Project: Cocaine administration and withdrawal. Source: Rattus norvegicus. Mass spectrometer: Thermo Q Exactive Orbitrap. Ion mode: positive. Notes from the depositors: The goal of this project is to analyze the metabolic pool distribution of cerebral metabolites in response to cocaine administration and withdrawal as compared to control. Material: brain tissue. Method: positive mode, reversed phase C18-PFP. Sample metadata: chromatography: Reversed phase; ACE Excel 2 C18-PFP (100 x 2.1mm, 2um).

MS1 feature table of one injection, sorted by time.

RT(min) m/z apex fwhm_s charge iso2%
5.96 625.6 2.9e4 6 - -
5.96 523.6 2.3e4 4 - -
5.98 507.4 4.5e4 3 1 -
5.98 438.2 3.4e4 10 - -
5.98 693.5 2.5e4 3 - -
5.98 503.2 6.5e4 3 1 -
5.98 505.2 4.6e4 4 - -
5.98 506.3 3.3e4 4 - -
5.98 526.4 2.5e4 14 - -
5.98 662.4 2.4e4 3 - -
6.00 302.8 3.5e4 7 - -
6.00 425.5 2.7e4 3 - -
6.00 576.6 2.5e4 9 - -
6.00 400.4 2.3e4 3 - -
6.00 546.4 2.2e4 6 - -
6.00 931.4 2.4e4 4 - -
6.00 389.0 2.3e4 5 - -
6.01 230.9 3.2e4 6 - -
6.01 534.1 3.1e4 4 - -
6.01 233.0 2.9e4 22 - -
6.01 535.5 2.9e4 5 - -
6.01 569.3 2.8e4 3 - -
6.01 356.2 2.6e4 5 - -
6.01 582.0 2.5e4 5 - -
6.01 602.5 2.3e4 5 - -
6.02 274.7 8.7e4 6 - -
6.02 104.4 6.6e4 3 - -
6.02 271.0 5.2e4 7 - -
6.02 260.9 4.4e4 5 - -
6.02 390.8 3.9e4 4 - -
6.02 302.0 3.7e4 3 - -
6.02 254.2 3.6e4 7 - -
6.02 306.0 3.2e4 4 - -
6.02 356.9 2.9e4 3 - -
6.02 267.3 2.7e4 3 - -
6.02 246.4 2.7e4 3 - -
6.02 366.9 2.5e4 4 - -
6.02 570.6 2.5e4 2 - -
6.02 408.3 2.5e4 3 - -
6.03 203.1 8.6e4 6 - -
6.03 251.1 8.2e4 15 - -
6.03 313.8 6.9e4 2 - -
6.03 532.1 5.1e4 6 - -
6.03 287.5 5.1e4 8 - -
6.03 262.1 4.0e4 4 - -
6.03 567.5 4.0e4 7 - -
6.03 354.6 3.7e4 4 - -
6.03 237.1 3.6e4 19 - -
6.03 380.8 3.2e4 3 - -
6.03 536.4 3.1e4 5 - -
6.03 304.9 3.1e4 5 - -
6.03 286.0 3.1e4 5 - -
6.03 382.8 3.0e4 4 - -
6.03 228.3 2.9e4 6 - -
6.03 550.0 2.9e4 5 - -
6.03 551.4 2.9e4 6 - -
6.03 682.0 2.8e4 3 - -
6.03 653.8 2.5e4 3 - -
6.03 531.2 2.5e4 9 - -
6.03 242.2 2.4e4 9 - -
6.03 564.2 2.4e4 4 - -
6.03 385.0 2.4e4 7 - -
6.03 416.4 2.4e4 4 - -
6.03 190.2 2.2e4 5 - -
6.03 334.7 9.0e4 4 1 -
6.03 300.2 6.8e4 3 - -
6.03 254.9 6.8e4 3 - -
6.03 256.1 5.9e4 3 - -
6.03 242.9 5.2e4 6 - -
6.03 424.4 4.8e4 4 - -
6.03 273.0 4.6e4 9 - -
6.03 268.0 4.6e4 3 - -
6.03 299.1 4.5e4 4 - -
6.03 312.9 3.6e4 5 - -
6.03 614.2 3.5e4 11 - -
6.03 533.2 3.5e4 8 - -
6.03 538.9 3.4e4 3 - -
6.03 232.1 3.2e4 20 - -
6.03 579.2 3.1e4 2 - -
6.03 290.0 2.9e4 6 - -
6.03 277.0 2.7e4 3 - -
6.03 697.4 2.7e4 8 - -
6.03 357.8 2.5e4 5 - -
6.03 428.6 2.5e4 5 - -
6.03 882.3 2.4e4 3 - -
6.04 262.9 7.2e4 4 1 -
6.04 286.8 4.7e4 5 - -
6.04 426.6 4.5e4 3 - -
6.04 192.1 3.2e4 30 - -
6.04 296.2 3.2e4 6 - -
6.04 318.8 2.8e4 6 - -
6.04 308.5 2.7e4 6 - -
6.04 724.3 2.6e4 12 - -
6.04 566.4 2.5e4 2 - -
6.04 628.0 2.5e4 7 - -
6.04 368.5 2.4e4 19 - -
6.04 760.1 2.4e4 4 - -
6.05 281.7 3.8e4 3 - -
6.05 316.8 3.3e4 5 - -
6.05 249.0 3.3e4 6 - -
6.05 229.1 3.0e4 11 - -
6.05 324.9 2.7e4 6 - -
6.05 862.2 2.5e4 5 - -
6.05 753.9 2.4e4 3 1 -
6.05 245.0 2.3e4 5 - -
6.05 762.6 2.2e4 9 - -
6.05 408.9 5.0e4 7 - -
6.05 322.9 3.1e4 9 - -
6.06 610.3 8.1e4 16 - -
6.06 611.6 6.3e4 3 - -
6.06 300.7 5.8e4 5 1 -
6.06 174.3 5.6e4 6 - -
6.06 602.3 4.3e4 18 - -
6.06 320.8 3.9e4 6 - -
6.06 568.6 3.9e4 5 - -
6.06 400.2 2.6e4 11 - -
6.06 486.3 2.6e4 10 - -
6.06 260.2 2.6e4 3 - -
6.06 909.0 2.5e4 4 - -
6.06 444.1 2.5e4 17 - -
6.06 845.4 2.5e4 9 1 -
6.06 624.4 2.2e4 6 - -
6.06 902.5 2.2e4 12 - -
6.07 690.1 9.3e4 13 - -
6.07 869.5 3.6e4 14 - -
6.07 565.7 3.2e4 7 - -
6.07 806.0 3.0e4 4 - -
6.07 570.0 3.0e4 10 - -
6.07 537.2 2.8e4 10 - -
6.07 477.8 2.5e4 7 - -
6.07 813.4 2.2e4 5 - -
6.07 819.4 7.6e4 17 - -
6.07 641.0 6.0e4 4 - -
6.07 604.3 5.7e4 17 - -
6.07 662.9 5.0e4 3 - -
6.07 664.1 3.9e4 6 - -
6.07 665.1 3.9e4 3 - -
6.07 792.4 3.6e4 11 - -
6.07 817.8 3.4e4 3 - -
6.07 494.4 3.3e4 5 - -
6.07 712.2 3.0e4 5 - -
6.07 597.3 2.9e4 10 - -
6.07 801.5 2.6e4 6 - -
6.07 442.2 2.6e4 9 - -
6.07 495.3 2.5e4 4 - -
6.07 683.5 2.4e4 5 - -
6.07 406.8 2.4e4 3 - -
6.07 728.9 2.3e4 6 - -
6.08 412.9 1.0e5 4 - -
6.08 637.5 7.5e4 5 - -
6.08 414.9 7.3e4 4 1 -
6.08 642.2 5.4e4 14 - -
6.08 663.3 5.4e4 7 - -
6.08 436.2 5.2e4 3 1 -
6.08 370.5 4.4e4 11 - -
6.08 643.3 4.1e4 14 - -
6.08 567.9 4.1e4 6 - -
6.08 766.1 4.0e4 7 - -
6.08 603.5 4.0e4 9 - -
6.08 654.5 3.7e4 4 1 -
6.08 662.3 3.7e4 9 - -
6.08 404.2 3.6e4 6 - -
6.08 591.3 3.2e4 18 - -
6.08 286.5 3.0e4 5 - -
6.08 696.1 2.9e4 9 - -
6.08 713.6 2.9e4 7 - -
6.08 435.1 2.6e4 12 - -
6.08 484.1 2.5e4 4 - -
6.08 810.4 2.4e4 8 - -
6.08 493.9 2.3e4 8 - -
6.08 754.5 2.3e4 7 - -
6.08 378.2 2.2e4 16 - -
6.09 404.9 8.6e4 2 - -
6.09 369.4 7.5e4 12 - -
6.09 414.0 6.2e4 5 - -
6.09 641.3 5.4e4 3 - -
6.09 393.2 5.2e4 4 - -
6.09 613.3 5.2e4 12 - -
6.09 659.3 5.2e4 7 1 -
6.09 699.4 3.6e4 6 - -
6.09 436.7 3.5e4 8 - -
6.09 489.4 3.0e4 4 - -
6.09 402.1 2.9e4 10 - -
6.09 906.2 2.9e4 5 - -
6.09 512.3 2.8e4 6 - -
6.09 678.4 2.3e4 6 - -
6.09 483.5 2.3e4 9 - -
6.09 407.1 2.2e4 7 - -
6.10 658.2 7.5e4 6 - -
6.10 868.4 5.8e4 14 - -
6.10 606.3 4.9e4 16 - -
6.10 568.9 2.8e4 4 - -
6.10 519.5 2.7e4 4 - -
6.10 896.5 3.0e4 17 - -
6.10 738.3 2.8e4 7 - -
6.10 656.5 2.5e4 5 - -
6.10 903.7 2.3e4 5 - -
6.10 727.9 2.2e4 4 - -
6.10 878.6 2.2e4 5 - -
6.11 820.5 3.4e4 14 - -
